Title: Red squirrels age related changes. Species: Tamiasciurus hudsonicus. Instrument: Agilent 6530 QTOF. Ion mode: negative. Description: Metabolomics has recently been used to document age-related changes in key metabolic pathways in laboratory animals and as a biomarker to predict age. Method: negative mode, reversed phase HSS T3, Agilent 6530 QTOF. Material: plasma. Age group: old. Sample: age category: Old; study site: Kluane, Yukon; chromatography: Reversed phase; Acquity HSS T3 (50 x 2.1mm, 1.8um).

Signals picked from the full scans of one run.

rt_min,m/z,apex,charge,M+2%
20.02,542.333,3.0e3,1,-
20.02,479.265,2.7e3,1,-
20.02,383.187,2.6e3,-,-
20.02,640.180,1.9e3,1,87
20.02,690.316,1.6e3,-,-
20.03,604.204,4.2e3,1,66
20.03,721.525,3.6e3,1,21
20.03,611.289,3.0e3,1,-
20.04,289.121,1.7e3,-,-
20.05,241.181,8.0e3,1,-
20.07,100.934,9.4e3,-,-
20.07,253.181,2.3e3,-,-
20.07,717.494,2.2e3,1,25
20.07,484.247,2.0e3,-,-
20.08,315.252,1.8e3,1,-
20.08,242.944,1.6e3,-,-
20.10,144.923,3.9e3,-,-
20.10,641.356,2.2e3,-,-
20.11,237.149,1.0e4,1,-
20.11,305.137,2.8e3,-,-
20.11,238.152,1.9e3,-,-
20.11,371.207,2.3e3,-,-
20.14,597.292,3.9e3,1,11
20.14,309.206,2.6e3,-,-
20.14,497.275,2.1e3,-,-
20.14,102.954,1.8e3,-,-
20.15,430.317,5.4e3,1,-
20.16,248.961,1.7e3,-,-
20.17,619.347,2.0e3,1,-
20.20,627.371,1.9e3,1,-
20.21,336.657,1.9e3,-,-
20.22,391.285,9.0e3,1,6
20.22,277.145,5.3e3,-,-
20.22,566.277,3.8e3,-,-
20.23,481.279,2.3e3,1,-
20.24,501.284,2.7e3,-,-
20.24,607.351,2.7e3,-,-
20.25,239.165,4.2e3,1,-
20.25,269.175,2.8e3,1,-
20.26,269.177,2.6e3,1,-
20.28,471.260,1.1e4,1,9
20.29,243.196,8.7e3,1,-
20.29,581.332,2.3e3,1,-
20.30,267.196,3.8e3,1,-
20.31,215.165,1.1e4,1,-
20.32,175.023,2.2e3,-,-
20.32,466.257,1.7e3,1,-
20.34,401.233,3.2e3,1,-
20.34,637.359,2.4e3,1,-
20.35,283.190,4.1e3,1,-
20.38,381.226,3.5e3,-,-
20.39,349.215,7.4e3,1,38
20.39,678.370,6.2e3,1,15
20.39,353.232,2.4e3,1,-
20.39,398.225,1.7e3,1,-
20.40,497.276,7.9e3,-,-
20.40,407.279,2.0e3,1,-
20.41,771.452,8.6e3,1,14
20.41,421.201,5.4e3,1,35
20.41,485.149,3.3e3,1,20
20.41,454.293,2.3e3,1,-
20.41,453.211,9.4e3,1,-
20.41,609.364,4.7e3,1,-
20.41,443.184,3.5e3,1,34
20.41,692.385,2.1e3,-,-
20.42,521.199,1.8e3,1,-
20.43,271.191,7.0e3,1,-
20.43,481.281,5.7e3,1,-
20.45,221.154,9.5e3,1,-
20.45,307.190,2.6e3,-,-
20.46,381.224,2.0e3,-,-
20.48,435.273,1.7e3,1,-
20.49,525.342,2.8e3,1,-
20.50,475.306,9.9e3,1,-
20.51,809.432,3.6e3,1,19
20.52,433.201,5.2e3,1,34
20.52,455.183,4.7e3,1,40
20.52,497.149,2.4e3,-,-
20.52,817.434,2.2e3,1,-
20.52,581.332,2.1e3,1,-
20.52,336.658,1.9e3,-,-
20.52,527.182,1.8e3,-,-
20.53,795.452,6.6e3,1,15
20.53,533.200,3.3e3,1,-
20.53,680.312,2.2e3,1,-
20.53,279.198,1.9e3,-,-
20.54,485.259,5.9e3,1,-
20.55,311.223,1.0e4,1,-
20.55,596.287,4.0e3,1,12
20.55,627.375,3.5e3,1,-
20.55,343.249,1.7e3,1,-
20.56,347.199,1.7e3,-,-
20.59,667.407,7.1e3,1,-
20.59,407.280,5.1e3,1,-
20.60,651.376,3.9e3,1,-
20.60,453.284,1.7e3,1,-
20.61,623.379,6.0e3,1,11
20.61,431.338,4.9e3,1,-
20.61,543.318,2.4e3,1,-
20.63,389.219,9.4e3,1,-
20.64,243.196,3.1e3,-,-
20.65,309.207,3.3e3,1,-
20.65,134.893,3.3e3,-,-
20.65,426.135,3.0e3,-,-
20.65,769.402,2.2e3,1,-
20.66,136.892,1.7e3,-,-
20.66,335.223,7.1e3,1,-
20.68,289.121,1.8e3,-,-
20.69,144.923,3.8e3,-,-
20.69,427.259,1.6e3,1,46
20.70,505.301,1.9e3,1,-
20.71,327.218,3.0e3,1,-
20.71,293.207,1.8e3,-,-
20.72,509.277,3.9e3,1,-
20.74,116.928,9.6e3,-,-
20.74,507.270,2.0e3,1,-
20.76,483.251,2.2e3,-,-
20.78,471.247,2.3e3,-,-
20.78,242.945,1.6e3,-,-
20.79,288.620,4.9e3,-,-
20.80,373.224,8.6e3,1,-
20.80,269.212,3.9e3,1,-
20.80,315.198,3.1e3,1,-
20.80,229.180,1.8e3,-,-
20.81,293.211,4.5e3,1,-
20.81,444.333,7.2e3,-,-
20.81,307.191,3.9e3,1,-
20.81,357.265,2.1e3,-,-
20.82,437.291,2.2e3,1,-
20.83,257.213,2.6e3,-,-
20.84,253.181,8.0e3,1,-
20.86,607.349,2.0e3,1,-
20.86,593.370,1.8e3,1,-
20.87,351.230,2.9e3,-,-
20.87,635.346,1.6e3,-,-
20.87,383.240,1.6e3,1,-
20.88,361.222,2.8e3,1,-
20.88,365.233,2.0e3,1,-
20.88,383.238,1.7e3,1,-
20.89,285.207,2.0e3,-,-
20.90,175.023,2.4e3,-,-
20.91,621.365,3.4e3,1,-
20.91,235.134,2.5e3,-,-
20.96,481.273,4.1e3,1,-
20.96,513.285,2.9e3,1,-
20.96,483.258,2.0e3,-,-
20.97,329.233,3.2e3,1,-
20.99,301.157,2.5e3,-,-
21.00,505.300,1.8e3,1,-
21.01,591.353,2.4e3,1,-
21.02,465.322,2.3e3,1,-
21.02,313.236,5.7e3,1,-
21.02,313.182,3.9e3,1,-
21.03,289.121,1.8e3,-,-
21.06,293.211,3.1e3,1,-
21.06,537.377,1.9e3,1,-
21.07,523.326,2.9e3,1,-
21.07,243.195,2.2e3,-,-
21.07,513.298,1.8e3,1,50
21.07,573.437,1.6e3,1,-
21.08,376.225,1.2e4,-,-
21.08,495.263,1.9e3,-,-
21.08,509.278,1.8e3,1,-
21.09,379.249,2.1e3,1,-
21.14,971.606,2.9e3,3,-
21.15,971.719,3.9e3,-,-
21.15,972.051,2.8e3,-,-
21.15,971.491,2.1e3,3,-
21.16,968.496,2.5e3,3,-
21.16,968.384,2.0e3,3,-
21.17,968.602,3.4e3,-,-
21.17,968.941,2.9e3,-,-
21.17,968.931,2.9e3,-,-
21.17,871.647,1.8e3,-,-
21.19,399.239,7.5e3,1,9
21.20,571.423,1.8e3,1,-
21.22,461.276,1.8e3,-,-
21.22,250.145,3.5e3,-,-
21.23,297.207,1.7e3,1,-
21.25,477.321,3.3e3,-,-
21.25,595.384,2.6e3,1,-
21.27,452.281,3.4e3,1,-
21.27,609.366,2.3e3,-,-
21.27,376.212,2.0e3,-,-
21.27,313.240,1.7e3,-,-
21.27,593.370,7.6e3,1,-
21.28,241.181,5.1e3,1,-
21.28,621.365,3.0e3,1,-
21.28,584.356,2.9e3,1,-
21.29,351.231,8.3e3,1,34
21.29,307.189,4.9e3,1,-
21.29,383.242,2.6e3,1,25
21.30,229.181,3.5e3,1,-
21.30,387.312,3.0e3,1,-
21.30,333.207,2.4e3,-,-
21.32,293.212,7.4e3,-,-
21.34,297.203,1.8e3,-,-
21.35,343.249,6.7e3,1,-
21.35,425.250,2.3e3,1,-
21.36,269.212,2.6e3,-,-
